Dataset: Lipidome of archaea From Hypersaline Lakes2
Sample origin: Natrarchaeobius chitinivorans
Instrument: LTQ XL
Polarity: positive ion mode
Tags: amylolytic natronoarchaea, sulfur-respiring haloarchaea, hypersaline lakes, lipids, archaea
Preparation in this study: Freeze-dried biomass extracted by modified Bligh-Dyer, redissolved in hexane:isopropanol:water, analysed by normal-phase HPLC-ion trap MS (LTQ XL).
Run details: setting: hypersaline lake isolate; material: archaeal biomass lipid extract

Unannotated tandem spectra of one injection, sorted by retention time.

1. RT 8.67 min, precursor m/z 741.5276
strong (>30%): 705.6839 723.6166
medium (5-30%): 225.2636 493.4285 511.4926 529.4756 545.5847 549.6098 563.5524 581.4172 649.5953 669.6312 683.4767 687.7063 706.7772 724.7121
weak (<5%): 167.1279 209.2139 291.2578 353.3202 371.1539 397.4572 411.3734 421.4182 447.4650 451.4846 513.4731 523.5576 543.5893 567.5261 582.5198 635.7128 647.7177 665.5869 682.5517 688.7670

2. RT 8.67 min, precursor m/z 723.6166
strong (>30%): 687.6507 705.6618
medium (5-30%): 493.6015 511.4955 563.4884 581.6570 688.5518 706.7239
weak (<5%): 183.2367 207.2663 227.2558 317.3781 373.0880 417.3393 425.4681 485.5681 492.9394 533.1751 539.5580 541.4943 545.5351 547.5673 549.6074 550.8084 561.6113 564.6538 565.6365 567.7238 580.5732 585.6704 631.7047 649.6192 665.8345 669.7047 686.7127 703.7748

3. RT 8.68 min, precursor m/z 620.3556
strong (>30%): 603.1974
medium (5-30%): 326.9423 345.1463 412.9322 431.1763 499.0817 517.2405 585.0413 604.1802
weak (<5%): 155.0348 241.0612 259.1909 328.0857 346.2525 412.2409 414.0321 432.3017 498.4177 500.0746 518.2690 584.2310 586.0473

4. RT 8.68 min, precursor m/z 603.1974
strong (>30%): 327.0035 345.2114 412.8631 431.2301 498.8592 517.1307 584.9335
medium (5-30%): 155.0645 240.9734 259.1733 326.3219 497.9922 518.1473
weak (<5%): 242.0630 327.9452 346.2845 414.0302 432.3604 500.0405 583.6427 584.2580 586.0315

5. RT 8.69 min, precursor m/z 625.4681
strong (>30%): 367.1587 453.3106 539.3279
medium (5-30%): 281.2260 368.3177 454.2906 540.3143 606.1597
weak (<5%): 195.1898 282.2532 369.3216 455.2854 501.9377 520.1521 541.3677 588.3530 605.5428 607.3002 623.7072

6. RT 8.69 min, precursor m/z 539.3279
strong (>30%): 281.1687 367.2101 453.3929
medium (5-30%): 368.3666 369.4472 454.3553
weak (<5%): 282.2819

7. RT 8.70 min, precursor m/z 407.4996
strong (>30%): 133.1096 239.2943 257.1885
medium (5-30%): 177.2174 213.1576 221.1890 301.2166 302.3028
weak (<5%): 113.1551 134.1704 169.1174 195.1531 258.3084 362.8077 364.4338

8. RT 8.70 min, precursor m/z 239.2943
strong (>30%): 89.1257 151.1849
medium (5-30%): 134.1487 221.2419 222.2348

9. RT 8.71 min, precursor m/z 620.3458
strong (>30%): 603.1660
medium (5-30%): 326.8582 345.1552 412.8649 431.2264 499.0123 517.1503 585.0106 604.1566
weak (<5%): 155.1575 241.0347 259.1806 346.1489 413.8596 498.2485 499.9684 518.2429 584.4102 586.0624

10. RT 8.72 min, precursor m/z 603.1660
strong (>30%): 326.8828 345.1752 412.9415 431.2136 499.0223 517.1234 584.8782
medium (5-30%): 155.1781 240.9323 259.1161 412.1979 498.3758 518.2199
weak (<5%): 326.2047 327.9616 346.2139 413.9961 432.3820 496.8721 499.9236 585.9680

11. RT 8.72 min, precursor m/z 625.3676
strong (>30%): 367.1836 453.2397 539.3931 625.3754
medium (5-30%): 281.2863 368.2933 454.3232 540.3366 606.1357
weak (<5%): 195.1765 369.3663 414.8592 455.2916 541.3259 587.5524 588.4440 607.0383 607.6507 608.4527

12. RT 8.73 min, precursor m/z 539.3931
strong (>30%): 281.2283 367.2711 453.3531
medium (5-30%): 368.3278 454.4810
weak (<5%): 455.2195

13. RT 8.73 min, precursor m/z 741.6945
strong (>30%): 705.6351 723.5505
medium (5-30%): 225.1934 451.4938 493.5623 511.5707 517.5101 529.5186 545.4531 563.5839 581.4777 669.6811 683.6255 687.6403 688.6470 706.7569 724.6339
weak (<5%): 207.2142 355.1923 369.2087 421.4509 429.4607 447.4982 477.4632 495.4738 513.4419 531.5410 539.5435 549.5530 567.5123 582.6501 635.4864 647.5128 649.5343 665.6373 682.6817

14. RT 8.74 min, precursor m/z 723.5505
strong (>30%): 705.6589
medium (5-30%): 511.5681 563.6395 581.5908 687.7275 706.7017
weak (<5%): 167.1499 207.2042 223.1153 225.1813 235.2431 261.0999 357.0352 369.1399 373.2925 381.2905 419.4498 433.7097 493.5576 494.8285 499.5950 513.5786 521.6880 525.7680 539.6571 541.6683 545.5306 549.6412 567.6468 582.7797 631.6039 665.8796 669.6589 687.0605 688.5903 703.6849

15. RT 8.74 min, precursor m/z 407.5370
strong (>30%): 239.1654
medium (5-30%): 89.1013 151.1488 177.1121 213.1292 221.2116 240.2671 257.2737 301.2881 360.3318 361.3919
weak (<5%): 90.1057 117.1306 169.1304 178.1289 258.3046 319.3547 320.2798 362.3786

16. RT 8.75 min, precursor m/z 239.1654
strong (>30%): 133.1309
medium (5-30%): 134.1227 151.1319 195.1321
weak (<5%): 178.2141 221.2042

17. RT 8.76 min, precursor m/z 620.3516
strong (>30%): 603.2260
medium (5-30%): 326.9429 345.1839 412.8824 431.1854 498.9128 517.2004 584.9233 604.2849
weak (<5%): 155.1583 240.9108 259.1598 327.9929 346.2989 413.9936 432.3079 500.1034 518.2549 585.9517

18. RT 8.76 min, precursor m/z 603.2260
strong (>30%): 327.0038 345.2000 412.9138 431.2240 498.8990 517.1837
medium (5-30%): 155.1671 241.0174 259.1301 326.4034 411.8408 498.1443 500.0857 518.2850 584.9173
weak (<5%): 328.0509 346.3055 414.1419 432.3134 584.0806 586.1624

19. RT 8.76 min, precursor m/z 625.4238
strong (>30%): 367.2791 453.2916 539.2702 540.3765
medium (5-30%): 281.2001 368.2327 454.3943 606.0623
weak (<5%): 195.1031 196.1757 282.1964 369.2614 455.3801 501.9185 520.3510 541.3517 605.3104 606.9603 607.6534

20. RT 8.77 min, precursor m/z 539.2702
strong (>30%): 367.2711 453.3724 539.2669
medium (5-30%): 281.1710 368.3600 369.2399 454.2827
weak (<5%): 282.1119 455.3617

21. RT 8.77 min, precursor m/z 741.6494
strong (>30%): 705.5861 723.6148
medium (5-30%): 451.4752 493.4830 511.4727 517.5146 529.5364 545.6057 563.6312 581.4605 649.6627 665.6345 669.5729 683.5006 687.6127 688.6349 706.5988 724.6247
weak (<5%): 209.1799 221.1837 273.2871 287.2980 301.2620 369.3545 447.4324 477.4659 495.5335 513.4967 543.5939 549.6500 567.5756 582.5496 635.5029 647.6188 682.4598 721.6198

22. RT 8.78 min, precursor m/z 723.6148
strong (>30%): 687.7453 705.6158
medium (5-30%): 511.4919 563.5722 581.5505 669.6714 706.6815
weak (<5%): 207.1992 275.3382 365.3149 373.4002 423.4702 429.3835 435.4265 443.4823 466.3310 491.4637 493.5117 495.5372 509.6915 521.6185 537.4283 539.5699 541.5399 545.5056 547.5609 549.5973 550.7075 567.5027 631.6170 647.5651 649.5231 665.5846 688.7265 703.7393 704.5905

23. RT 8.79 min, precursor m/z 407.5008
strong (>30%): 133.0500 239.2233 360.4297
medium (5-30%): 177.1479 213.1152 221.2222 240.2596 257.2144 301.2232 319.3504 363.3411
weak (<5%): 85.0763 111.1523 113.1465 134.0997 195.1752 214.2284 222.2044 302.2278 364.3955 389.3311 391.3197 405.4186

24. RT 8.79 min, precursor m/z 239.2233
strong (>30%): 133.0725 177.2106
medium (5-30%): 89.0654 134.0025 195.0930 221.2155
weak (<5%): 196.1407

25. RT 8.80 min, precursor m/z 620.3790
strong (>30%): 603.2160
medium (5-30%): 327.0956 345.1764 412.8886 431.2009 498.9197 517.2580 585.0897 604.2911
weak (<5%): 155.0303 240.9290 259.1592 346.2740 412.2013 414.1187 432.2560 498.1713 500.0935 518.3155 584.2891 586.0473

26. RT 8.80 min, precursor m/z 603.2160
strong (>30%): 326.8630 345.1749 412.8495 431.1910 498.9681 517.2307 584.9924
medium (5-30%): 155.0630 240.9813 259.2145 411.8957 498.2226 518.3267
weak (<5%): 240.2841 325.3690 328.0271 346.0917 414.0146 432.1599 499.9841 583.8459 586.0709

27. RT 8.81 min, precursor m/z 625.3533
strong (>30%): 367.2142 453.3164 539.3774
medium (5-30%): 281.1530 368.2980 454.2276 540.3770 606.2221
weak (<5%): 195.1620 282.2143 369.3430 455.2274 541.4495 605.5895 607.4600 623.7664

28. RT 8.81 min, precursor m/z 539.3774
strong (>30%): 281.1098 367.1610 453.2732 454.4626
medium (5-30%): 368.2868
weak (<5%): 194.9488 455.5013

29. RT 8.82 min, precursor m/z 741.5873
strong (>30%): 705.7069 723.5938
medium (5-30%): 225.1938 451.4815 493.5980 511.4018 517.4256 529.5859 563.5476 581.5346 649.6132 669.5886 682.5352 683.6596 687.5728 688.6418 706.6445 722.8975 724.7491
weak (<5%): 207.2649 209.2121 275.3165 291.3518 369.3992 421.2350 477.3879 513.4185 543.6544 545.5119 549.4829 567.5202 582.6401 635.7018 647.5778 665.5450 721.4776

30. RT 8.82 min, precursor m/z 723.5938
strong (>30%): 705.6015
medium (5-30%): 225.2863 373.3746 511.5694 563.5158 581.6266 687.7265 706.7136
weak (<5%): 233.2261 277.1865 301.3595 329.2885 397.4877 411.2446 443.5163 447.2682 451.5418 477.4046 483.5383 489.5667 491.7682 493.5522 525.6356 541.5402 549.5981 550.6060 565.4756 567.4825 579.5022 583.5578 595.5268 647.6595 665.5497 669.6170 688.6523 703.4360

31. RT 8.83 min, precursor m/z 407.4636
strong (>30%): 133.1241 239.2442 257.1577 360.4398
medium (5-30%): 89.0789 151.1949 177.1570 221.2070 240.2194 258.1702 301.2781
weak (<5%): 127.1632 134.1505 169.2164 195.1975 302.2783 319.3620 320.3320 364.4252 389.4106 405.4330

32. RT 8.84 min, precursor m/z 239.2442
strong (>30%): 89.1056 151.1586 177.2198
medium (5-30%): 90.0962 134.0800 195.1331 221.2128
weak (<5%): 196.0878

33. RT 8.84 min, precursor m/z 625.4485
strong (>30%): 367.1952 453.3117 539.3196
medium (5-30%): 281.2168 368.3744 454.2886 540.3326 606.2805
weak (<5%): 195.1468 282.3520 369.2527 455.3584 520.0460 541.2159 588.2305 605.4720 607.3055

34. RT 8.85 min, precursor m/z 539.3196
strong (>30%): 281.2801 367.2613 453.2343
medium (5-30%): 368.3274 454.2588
weak (<5%): 194.9970 229.1629 282.1355 369.1934

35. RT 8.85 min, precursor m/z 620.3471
strong (>30%): 603.2221
medium (5-30%): 327.0730 345.1575 413.0244 431.2173 498.9225 517.2226 518.2440 585.0319 604.1916
weak (<5%): 155.1140 240.9815 326.2245 346.2716 432.3076 498.1498 500.0098 584.3600 586.1507

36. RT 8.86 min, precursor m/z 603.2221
strong (>30%): 326.8758 345.2617 412.9846 431.1554 498.8247 517.1913 584.9847
medium (5-30%): 155.1695 240.8777 259.2162 412.1380 499.9457 518.2612 584.3204
weak (<5%): 241.9594 326.1927 327.9905 346.3232 411.0796 432.3073 497.1562 586.0995

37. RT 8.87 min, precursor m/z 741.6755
strong (>30%): 705.6407 723.6182
medium (5-30%): 225.2156 369.4362 493.5380 511.4001 513.4460 517.6082 529.3823 563.5732 581.4528 649.6440 669.7270 683.6520 687.6197 688.7316 706.6564 721.6589 722.8846 724.6202
weak (<5%): 291.3378 299.3620 355.4346 357.1141 421.4276 477.2841 495.5121 539.4325 545.6215 549.5781 582.5430 635.6163 647.5775 665.6579 682.7532 739.6844

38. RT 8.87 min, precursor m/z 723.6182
strong (>30%): 687.5406 705.6272
medium (5-30%): 373.3284 511.4436 563.5287 581.5621 669.6592 703.7535 706.6556
weak (<5%): 169.1365 177.1949 225.2186 251.2772 305.2705 339.3739 369.4034 370.2178 419.4433 477.3927 491.7419 493.5891 495.5803 539.6514 541.5587 545.6974 549.5472 555.4186 564.6199 565.4737 567.1614 582.5817 599.4747 631.4974 649.7703 685.4625 688.6564

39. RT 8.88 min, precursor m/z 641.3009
strong (>30%): 383.2493 469.2246 555.3195
medium (5-30%): 297.1965 384.2398 470.3088 471.3171 556.3722 557.3976 622.4348 623.6373 639.3687
weak (<5%): 341.1769 352.9561 368.4514 385.2838 415.4373 451.7297 482.3905 509.9147 535.6808 603.7793 604.6505 621.2314 624.7975 630.4644 638.5294

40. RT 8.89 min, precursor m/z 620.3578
strong (>30%): 603.1692
medium (5-30%): 327.1505 345.1829 412.7946 431.2366 498.9152 517.2382 585.0903 604.2681
weak (<5%): 155.1417 241.0960 259.0930 346.2787 413.8678 432.3715 497.9440 499.9482 518.2682 584.3532 586.1314
